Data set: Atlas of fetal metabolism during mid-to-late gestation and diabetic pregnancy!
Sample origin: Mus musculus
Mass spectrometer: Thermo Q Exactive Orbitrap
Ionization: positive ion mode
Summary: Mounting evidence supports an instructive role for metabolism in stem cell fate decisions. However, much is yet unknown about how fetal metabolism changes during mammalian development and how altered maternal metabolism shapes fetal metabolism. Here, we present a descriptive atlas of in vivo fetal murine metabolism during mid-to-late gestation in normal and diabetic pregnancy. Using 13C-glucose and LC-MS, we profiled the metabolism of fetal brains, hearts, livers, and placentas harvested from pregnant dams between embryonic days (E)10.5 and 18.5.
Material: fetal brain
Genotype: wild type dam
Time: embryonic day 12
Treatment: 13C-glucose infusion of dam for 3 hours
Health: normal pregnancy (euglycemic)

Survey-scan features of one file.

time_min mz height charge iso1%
12.51 679.2668 2.9e4 - -
12.51 811.2262 2.9e4 - -
12.51 385.2429 2.8e4 - -
12.51 130.0494 2.6e4 - -
12.51 73.9023 2.2e4 - -
12.51 80.5181 1.6e4 - -
12.51 74.0235 1.4e4 - -
12.51 274.1749 1.4e4 - -
12.51 652.2321 1.3e4 - -
12.51 264.1582 9.6e3 - -
12.51 101.1074 9.2e3 - -
12.51 202.1433 8.9e3 - -
12.51 297.1583 7.3e3 - -
12.56 555.1444 2.4e5 1 24
12.56 360.0309 2.0e5 1 14
12.56 425.1382 1.4e5 1 17
12.56 212.0136 1.2e5 - -
12.56 147.1578 1.0e5 1 16
12.56 174.1232 6.9e4 - -
12.56 147.0880 5.8e4 - -
12.56 322.1392 5.4e4 - -
12.56 492.1809 4.4e4 - -
12.56 385.0709 4.3e4 1 34
12.56 533.1624 3.9e4 - -
12.56 353.1177 3.9e4 - -
12.56 251.1591 3.4e4 - -
12.56 322.0071 3.1e4 - -
12.56 401.0483 2.9e4 - -
12.56 490.1488 2.7e4 - -
12.56 681.0974 2.6e4 - -
12.56 492.1377 2.6e4 - -
12.56 986.1920 2.4e4 - -
12.56 432.2543 2.3e4 - -
12.56 571.1174 2.0e4 - -
12.56 833.2077 1.5e4 - -
12.56 394.1873 1.2e4 - -
12.56 200.1830 1.1e4 - -
12.56 442.0211 1.0e4 - -
12.56 330.2009 9.8e3 - -
12.56 439.2085 9.4e3 - -
12.56 118.0516 9.1e3 - -
12.61 147.0631 7.7e4 - -
12.61 382.1988 2.9e4 - -
12.61 229.1536 1.9e4 - -
12.61 382.0129 1.9e4 - -
12.61 201.1116 1.4e4 - -
12.61 166.0491 1.1e4 - -
12.61 257.1790 1.0e4 - -
12.61 177.1017 7.9e3 - -
12.67 212.1771 1.2e5 - -
12.67 250.0499 1.0e5 - -
12.67 366.0390 9.1e4 1 14
12.67 212.0496 2.7e4 - -
12.67 407.0529 1.7e4 - -
12.67 348.0707 1.6e4 - -
12.67 464.0026 1.3e4 - -
12.67 202.1065 9.6e3 - -
12.67 384.2192 9.1e3 - -
12.73 388.0208 2.0e4 - -
12.73 249.0662 1.6e4 - -
12.73 423.0304 1.3e4 - -
12.73 217.1788 1.1e4 - -
12.73 242.1569 1.0e4 - -
12.73 187.0957 9.3e3 - -
12.73 92.0708 7.1e3 - -
12.78 231.0684 2.5e4 - -
12.78 289.0522 1.3e4 - -
12.78 219.1331 1.3e4 - -
12.78 331.0009 9.6e3 - -
12.78 180.1012 9.1e3 - -
12.78 164.1278 7.8e3 - -
12.83 201.1589 1.4e4 - -
12.83 167.1465 9.7e3 - -
12.83 198.1228 9.5e3 - -
12.83 178.9856 9.1e3 - -
12.83 115.0865 8.9e3 - -
12.83 184.1328 8.3e3 - -
12.83 392.2858 8.1e3 - -
12.89 175.1247 1.4e5 - -
12.89 143.0391 5.7e4 - -
12.89 253.0952 2.1e4 - -
12.89 246.2419 6.9e3 - -
12.94 175.1423 2.8e5 1 6
12.94 175.1789 2.8e5 1 8
12.94 175.0558 2.5e5 1 8
12.94 175.1122 2.2e5 - -
12.94 175.1493 8.0e4 - -
12.94 175.1081 7.6e4 - -
12.94 175.0852 5.4e4 - -
12.94 70.0650 4.5e4 - -
12.94 175.1036 3.6e4 - -
12.94 193.1328 2.3e4 - -
12.94 176.1456 2.0e4 - -
12.94 408.1869 1.4e4 - -
12.94 621.4416 1.3e4 - -
12.94 157.1080 1.1e4 - -
12.94 185.1164 1.1e4 - -
12.94 173.1359 1.1e4 - -
12.94 243.0732 9.2e3 - -
12.94 200.1638 8.7e3 - -
12.94 187.1318 7.2e3 - -
12.94 315.1485 6.7e3 - -
13.00 386.2050 2.8e5 1 15
13.00 158.0919 1.7e5 1 8
13.00 219.0820 1.4e5 - -
13.00 157.1694 1.4e5 1 14
13.00 212.0110 7.6e4 - -
13.00 219.1078 6.4e4 - -
13.00 146.1647 6.0e4 - -
13.00 238.1138 5.8e4 - -
13.00 349.2290 5.4e4 - -
13.00 254.0913 3.6e4 - -
13.00 130.0972 3.3e4 - -
13.00 213.0739 3.1e4 - -
13.00 371.2107 3.0e4 - -
13.00 295.0764 2.7e4 - -
13.00 277.0720 2.2e4 - -
13.00 259.0743 1.8e4 - -
13.00 235.0556 1.7e4 - -
13.00 179.0899 1.6e4 - -
13.00 317.0585 1.5e4 - -
13.00 235.0972 1.4e4 - -
13.00 710.2180 1.2e4 - -
13.00 709.9318 1.1e4 - -
13.00 87.0786 1.1e4 - -
13.00 370.2319 1.0e4 - -
13.00 371.1990 8.7e3 - -
13.00 180.0737 8.4e3 - -
13.00 354.2833 8.3e3 - -
13.00 206.1018 7.8e3 - -
13.00 250.1792 7.1e3 - -
13.00 182.1169 6.8e3 - -
13.00 117.0738 6.5e3 - -
13.00 161.0917 5.8e3 - -
13.05 175.0577 2.6e5 1 7
13.05 175.1450 1.9e5 1 9
13.05 123.0401 1.2e5 1 5
13.05 175.1058 4.3e4 - -
13.05 237.0801 3.7e4 - -
13.05 175.1355 3.3e4 - -
13.05 141.1130 2.5e4 - -
13.05 710.0754 1.4e4 - -
13.05 391.0507 1.3e4 - -
13.05 186.1118 1.1e4 - -
13.05 244.9320 1.1e4 - -
13.05 428.0348 9.8e3 - -
13.05 313.0738 9.5e3 - -
13.05 183.0973 9.0e3 - -
13.05 188.0913 8.1e3 - -
13.05 103.0867 7.1e3 - -
13.05 249.1953 7.1e3 - -
13.11 175.1817 1.2e5 - -
13.11 255.0965 4.4e4 - -
13.11 175.1385 2.8e4 - -
13.11 175.0810 1.9e4 - -
13.11 187.1072 1.2e4 - -
13.11 165.0700 1.0e4 - -
13.11 295.1177 9.5e3 - -
13.16 164.0912 9.2e3 - -
13.16 128.1067 8.2e3 - -
13.16 196.1171 7.2e3 - -
13.16 332.0524 6.3e3 - -
13.22 137.0705 1.9e5 1 7
13.22 212.1784 4.8e4 - -
13.22 175.1338 3.2e4 - -
13.22 218.9835 1.3e4 - -
13.22 218.1379 8.8e3 - -
13.22 354.0342 7.7e3 - -
13.22 142.1222 6.5e3 - -
13.22 115.0752 6.2e3 - -
13.27 222.9201 9.3e3 - -
13.27 193.0011 9.2e3 - -
13.27 342.1685 7.5e3 - -
13.27 188.9571 6.2e3 - -
13.27 190.9567 5.6e3 - -
13.33 220.9244 1.6e4 - -
13.33 396.9142 1.3e4 - -
13.33 391.9588 1.1e4 - -
13.33 244.0324 5.8e3 - -
13.39 212.1291 8.6e4 - -
13.39 223.9535 1.4e4 - -
13.39 252.1622 1.3e4 - -
13.39 322.9088 1.1e4 - -
13.39 118.1000 9.7e3 - -
13.39 621.3167 8.4e3 - -
13.39 415.2092 7.2e3 - -
13.39 213.1227 5.9e3 - -
13.39 164.0079 5.8e3 - -
13.39 200.2004 5.4e3 - -
13.44 217.9492 1.4e4 - -
13.44 400.8856 1.2e4 - -
13.44 177.1480 7.4e3 - -
13.44 274.2728 6.1e3 - -
13.44 447.3448 5.7e3 - -
13.44 243.0732 5.4e3 - -
13.50 451.1175 6.7e4 1 21
13.50 189.1037 3.9e4 - -
13.50 189.1245 3.7e4 - -
13.50 473.0998 3.0e4 - -
13.50 203.0059 2.2e4 - -
13.50 400.2216 1.9e4 - -
13.50 189.1469 1.1e4 - -
13.50 330.2007 7.5e3 - -
13.50 157.0854 6.7e3 - -
13.50 82.0141 6.7e3 - -
13.50 266.9137 6.2e3 - -
13.50 137.9799 5.2e3 - -
13.50 128.0816 5.1e3 - -
13.55 190.1311 6.3e4 - -
13.55 142.9476 5.4e4 - -
13.55 144.1126 4.1e4 - -
13.55 211.1160 3.6e4 - -
13.55 233.0978 1.2e4 - -
13.55 172.1073 1.1e4 - -
13.55 313.9820 9.8e3 - -
13.55 318.9373 7.0e3 - -
13.55 353.2054 5.1e3 - -
13.61 212.0621 7.2e4 - -
13.61 189.1065 4.5e4 - -
13.61 189.2021 2.9e4 - -
13.61 189.1593 2.5e4 - -
13.61 189.1223 1.4e4 - -
13.61 242.9985 1.0e4 - -
13.61 151.0861 6.6e3 - -
13.61 189.1694 5.8e3 - -
13.61 233.1234 5.3e3 - -
13.61 198.0067 4.8e3 - -
13.61 316.1602 4.5e3 - -
13.67 189.1411 1.7e4 - -
13.67 189.0673 1.2e4 - -
13.67 215.0154 1.1e4 - -
13.67 201.9722 1.1e4 - -
13.67 312.9988 6.0e3 - -
13.72 189.0989 8.0e3 - -
13.72 104.0742 4.5e3 - -
13.78 212.1140 1.9e4 - -
13.78 212.0721 1.6e4 - -
13.78 239.1481 6.2e3 - -
13.85 306.8508 1.4e4 - -
13.85 320.9269 7.4e3 - -
13.85 473.9744 6.5e3 - -
13.85 154.0857 5.3e3 - -
13.85 150.0262 4.8e3 - -
13.90 257.9318 2.7e5 - -
13.90 274.9582 8.0e4 - -
13.90 262.8872 7.8e4 - -
13.90 279.9136 4.8e4 - -
13.90 284.8690 3.9e4 - -
13.90 325.8952 1.1e4 - -
13.90 360.9047 8.9e3 - -
13.90 469.0186 8.1e3 - -
13.90 300.8428 8.0e3 - -
13.90 278.8608 8.0e3 - -
13.90 344.9273 6.8e3 - -
13.90 113.0597 4.7e3 - -
13.90 382.1986 4.6e3 - -
13.90 211.1688 4.4e3 - -
13.96 428.0347 4.5e3 - -
14.02 342.2006 7.7e3 - -
14.02 268.1026 5.6e3 - -
14.02 104.0743 5.1e3 - -
14.02 115.0946 4.2e3 - -
14.02 117.0909 4.1e3 - -
14.08 174.1484 4.5e3 - -
14.14 212.1168 1.9e4 - -
14.20 104.0671 4.8e3 - -
14.20 172.1094 4.7e3 - -
14.20 288.2519 4.3e3 - -
14.26 354.9241 1.1e5 - -
14.26 359.8795 4.2e4 - -
14.26 364.8349 3.4e4 - -
14.26 621.4417 5.3e3 - -
14.26 274.9304 4.7e3 - -
14.26 134.0444 4.4e3 - -
14.26 709.7880 4.0e3 - -
14.26 141.1018 3.9e3 - -
14.32 337.8976 1.4e5 - -
14.32 342.8530 3.9e4 - -
14.32 400.8940 1.3e4 - -
14.32 386.8164 1.1e4 - -
14.32 405.8487 1.0e4 - -
14.32 239.9314 8.1e3 - -
14.32 416.8709 6.1e3 - -
14.32 167.0464 4.4e3 - -
14.38 212.1205 1.2e4 - -
14.38 150.0579 6.5e3 - -
14.38 118.0905 5.5e3 - -
14.38 192.1589 5.3e3 - -
14.38 279.0922 5.1e3 - -
14.38 144.1379 5.0e3 - -
14.44 218.1097 3.8e3 - -
14.49 161.0916 4.5e3 - -
14.49 138.0658 4.3e3 - -
14.55 709.9313 6.5e3 - -
14.55 156.9901 6.4e3 - -
14.55 202.9172 4.4e3 - -
14.55 182.1170 4.4e3 - -
14.55 91.0542 4.1e3 - -
14.61 212.1261 6.2e4 - -
14.61 236.1117 4.6e3 - -
14.67 212.0509 1.5e4 - -
14.67 284.2936 4.7e3 - -
14.73 212.0629 4.9e4 - -
14.73 198.0068 5.0e3 - -
14.73 118.0905 4.7e3 - -
14.73 331.0009 4.4e3 - -
14.79 434.8903 2.4e4 - -
14.79 178.9024 4.6e3 - -
14.85 417.8637 9.6e3 - -
14.85 497.8858 9.0e3 - -
14.85 118.0722 8.2e3 - -
14.85 439.8460 7.8e3 - -
14.85 245.1484 4.8e3 - -
14.85 211.1687 4.3e3 - -
14.91 212.1297 6.3e4 - -
14.91 230.1741 4.8e3 - -
14.91 220.9186 3.7e3 - -
14.96 100.0394 5.4e3 - -
14.96 268.1895 5.1e3 - -
14.96 240.9971 4.8e3 - -
15.03 212.0859 5.4e4 - -
15.03 212.0135 5.1e4 - -
15.03 121.9729 4.4e3 - -
15.03 286.2000 4.3e3 - -
15.08 212.0593 6.8e4 - -
15.08 227.1379 5.2e3 - -
15.08 128.0816 4.8e3 - -
15.08 171.0530 4.7e3 - -
15.08 137.9799 4.7e3 - -
15.08 421.3198 4.2e3 - -
15.14 185.0763 4.5e3 - -
15.14 313.9325 4.1e3 - -
15.14 198.0964 4.1e3 - -
15.14 445.0535 4.0e3 - -
15.20 212.0683 9.5e3 - -
15.20 274.1749 5.2e3 - -
15.32 156.9900 5.0e3 - -
15.44 331.0006 4.3e3 - -
15.44 213.1225 3.9e3 - -
15.44 427.9302 3.9e3 - -
15.49 145.1079 8.2e3 - -
15.49 194.0975 5.5e3 - -
15.55 212.0104 5.3e4 - -
15.55 212.1741 4.6e4 - -
15.55 277.0937 9.7e3 - -
15.55 195.9735 5.7e3 - -
15.55 253.1463 5.6e3 - -
15.55 262.1228 4.9e3 - -
15.55 104.0743 4.5e3 - -
15.55 268.1894 4.4e3 - -
15.55 245.1486 4.1e3 - -
15.55 353.2052 3.8e3 - -
15.61 213.0634 4.7e3 - -
15.61 299.2568 4.3e3 - -
15.61 206.1384 4.3e3 - -
15.72 212.1378 2.1e4 - -
15.72 212.0739 1.5e4 - -
15.72 220.1320 5.2e3 - -
15.72 161.0495 4.0e3 - -
15.78 212.0532 1.8e4 - -
15.78 290.0333 1.2e4 - -
15.78 120.1017 1.2e4 - -
15.78 252.0477 6.3e3 - -
15.78 279.0922 5.2e3 - -
15.78 214.1792 4.3e3 - -
15.84 212.0743 2.0e4 - -
15.84 212.1165 2.0e4 - -
15.84 300.2005 5.8e3 - -
15.84 130.0971 5.4e3 - -
15.84 203.0520 4.7e3 - -
15.84 172.1092 3.8e3 - -
15.90 212.1117 1.5e4 - -
15.90 143.0698 4.6e3 - -
15.90 227.1379 4.1e3 - -
15.96 541.0407 4.5e3 - -
15.96 211.1686 3.7e3 - -
16.01 212.0138 5.2e4 - -
16.08 135.0800 4.3e3 - -
16.13 421.3200 4.3e3 - -
16.19 284.1955 8.6e3 - -
16.19 375.9237 4.7e3 - -
16.19 355.9437 4.6e3 - -
16.19 174.1483 4.4e3 - -
16.19 272.2573 4.1e3 - -
16.31 212.1306 3.9e4 - -
16.31 445.0532 5.0e3 - -
16.31 178.9024 4.5e3 - -
16.31 175.1072 4.3e3 - -
16.31 274.1748 3.9e3 - -
16.37 205.1177 4.3e3 - -
16.37 244.9322 4.1e3 - -
16.37 353.2055 3.9e3 - -
16.37 354.2832 3.8e3 - -
16.42 325.9591 7.6e3 - -
16.42 136.9458 5.2e3 - -
16.42 221.0733 4.4e3 - -
16.42 240.9971 4.2e3 - -
16.48 318.9375 4.5e3 - -
16.48 118.0904 4.4e3 - -
16.48 137.9799 4.3e3 - -
